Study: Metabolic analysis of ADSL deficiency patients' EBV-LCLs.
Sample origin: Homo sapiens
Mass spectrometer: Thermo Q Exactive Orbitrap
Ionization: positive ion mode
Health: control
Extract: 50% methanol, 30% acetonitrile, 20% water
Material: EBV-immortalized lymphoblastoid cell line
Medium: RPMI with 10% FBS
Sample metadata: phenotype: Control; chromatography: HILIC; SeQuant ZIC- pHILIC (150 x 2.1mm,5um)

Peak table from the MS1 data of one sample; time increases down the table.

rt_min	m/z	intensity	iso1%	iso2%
18.41	232.842	5.3e5	-	-
18.41	138.919	4.5e5	-	-
18.41	366.961	3.6e5	-	-
18.41	314.787	3.1e5	-	-
18.41	300.812	3.1e5	-	-
18.41	382.796	3.1e5	-	-
18.41	322.858	2.5e5	-	-
18.41	194.877	2.2e5	-	-
18.41	180.872	2.1e5	-	-
18.41	278.830	2.0e5	-	-
18.41	460.770	1.9e5	-	-
18.41	338.832	1.9e5	-	-
18.41	234.870	1.8e5	-	-
18.41	398.770	1.7e5	-	-
18.41	234.840	1.7e5	-	-
18.41	354.780	1.4e5	-	-
18.41	362.812	1.4e5	-	-
18.41	316.785	1.4e5	-	-
18.41	422.814	1.4e5	-	-
18.41	174.896	1.3e5	-	-
18.41	606.753	1.3e5	-	-
18.41	316.815	9.6e4	-	-
18.41	544.753	9.4e4	-	-
18.41	235.903	9.2e4	-	-
18.41	384.794	8.8e4	-	-
18.43	243.981	3.1e5	-	-
18.43	376.788	2.4e5	-	-
18.43	378.786	9.0e4	-	-
18.43	622.727	8.8e4	-	-
18.43	158.922	8.7e4	-	-
18.43	462.768	8.5e4	-	-
18.45	255.063	2.6e5	-	-
18.45	250.843	1.4e5	-	-
18.45	288.007	9.9e4	-	-
18.47	277.095	4.6e5	16	-
18.47	232.040	4.1e5	-	-
18.47	364.964	3.3e5	-	-
18.47	153.958	1.6e5	-	-
18.47	198.923	1.4e5	-	-
18.47	421.174	1.4e5	-	-
18.49	156.042	1.9e5	-	-
18.51	231.099	1.1e5	-	-
18.51	242.042	9.0e4	-	-
18.64	98.984	3.5e5	-	-
18.64	139.050	9.2e4	-	-
18.66	290.884	1.8e5	-	-
18.66	827.921	1.0e5	-	-
18.66	284.867	9.8e4	-	-
18.68	250.892	3.1e5	-	-
18.68	334.874	1.4e5	-	-
18.71	184.073	1.2e5	-	-
18.73	98.984	3.5e5	-	-
18.73	167.082	9.0e4	-	-
18.77	239.089	1.3e5	-	-
18.77	102.074	1.3e5	-	-
18.77	828.589	9.3e4	-	-
18.77	122.006	8.6e4	-	-
18.79	88.076	7.1e5	-	-
18.79	173.078	8.8e4	-	-
18.86	309.204	3.7e5	-	-
18.86	709.935	1.6e5	-	-
18.88	828.089	1.3e5	-	-
18.90	828.256	1.9e5	-	-
18.92	252.928	1.2e5	-	-
18.94	98.984	4.3e5	-	-
18.94	274.910	3.0e5	-	-
18.94	175.119	1.7e5	-	-
18.94	233.915	1.2e5	-	-
18.96	318.900	2.1e5	-	-
18.98	709.791	1.3e5	-	-
19.07	380.900	1.1e5	-	-
19.09	98.984	4.1e5	-	-
19.09	340.882	1.2e5	-	-
19.09	402.882	9.3e4	-	-
19.11	212.085	1.8e5	-	-
19.15	710.364	9.0e4	-	-
19.18	329.013	1.3e5	-	-
19.18	111.067	9.1e4	-	-
19.22	164.136	1.0e5	-	-
19.24	828.255	1.5e5	-	-
19.24	162.984	1.3e5	-	-
19.26	98.984	3.9e5	-	-
19.30	190.127	1.1e5	-	-
19.33	167.082	9.0e4	-	-
19.33	147.076	8.8e4	-	-
19.35	350.987	1.2e5	-	-
19.41	710.221	1.3e5	-	-
19.41	139.050	1.1e5	-	-
19.50	171.102	9.1e4	-	-
19.54	167.082	9.8e4	-	-
19.58	98.984	4.3e5	-	-
19.58	710.078	1.4e5	-	-
19.65	140.021	1.3e5	-	-
19.67	828.422	9.3e4	-	-
19.69	236.113	1.6e5	-	-
19.75	215.164	9.4e4	-	-
19.75	124.041	9.1e4	-	-
19.77	98.983	3.1e5	-	-
19.77	186.912	1.3e5	-	-
19.77	343.145	1.1e5	-	-
